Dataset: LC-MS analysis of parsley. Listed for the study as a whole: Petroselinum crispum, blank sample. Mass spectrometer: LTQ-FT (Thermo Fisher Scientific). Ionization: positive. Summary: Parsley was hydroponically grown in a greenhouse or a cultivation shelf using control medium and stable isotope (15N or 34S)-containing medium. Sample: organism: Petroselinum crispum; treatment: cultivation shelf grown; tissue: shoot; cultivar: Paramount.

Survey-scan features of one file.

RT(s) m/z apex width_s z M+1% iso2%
309 196.0166 2.2e4 58 - - -
312 271.0596 2.9e4 46 1 19 -
335 227.9824 2.6e4 235 - - -
343 199.9876 3.2e4 190 - - -
504 324.2066 4.0e4 271 1 23 -
571 146.0296 5.2e4 43 - - -
576 539.9318 1.1e5 25 - - -
581 613.6914 1.1e5 48 - - -
581 327.9841 9.0e4 48 - - -
585 218.9835 1.6e5 39 - - -
585 1124.1124 1.6e5 39 - - -
585 612.6474 1.4e5 35 - - -
585 518.4651 1.3e5 48 - - -
585 174.0245 8.4e4 47 - - -
585 185.0234 7.2e4 43 - - -
588 516.9747 1.6e5 43 - - -
588 638.8782 1.3e5 27 - - -
592 562.9517 2.1e5 43 - - -
592 537.9331 1.2e5 31 - - -
592 555.9059 1.1e5 30 - - -
592 669.8932 8.0e4 39 - - -
595 519.2115 2.1e5 48 - - -
595 151.0350 2.1e5 48 - - -
595 394.9732 1.8e5 35 - - -
595 561.1975 1.7e5 23 - - -
595 562.0730 1.6e5 43 - - -
595 641.8857 1.4e5 34 - - -
595 639.8865 1.3e5 26 - - -
595 169.0455 1.2e5 48 - - -
595 234.9607 1.2e5 35 - - -
595 518.8395 1.1e5 26 - - -
595 194.0588 8.2e4 43 - - -
599 213.0181 2.1e5 33 - - -
599 640.8792 1.8e5 25 - - -
599 1120.6220 1.7e5 30 - - -
599 959.6856 1.6e5 54 - - -
599 560.3220 1.5e5 39 - - -
599 167.0126 1.2e5 23 - - -
599 467.9259 1.2e5 43 - - -
599 410.9490 7.1e4 22 - - -
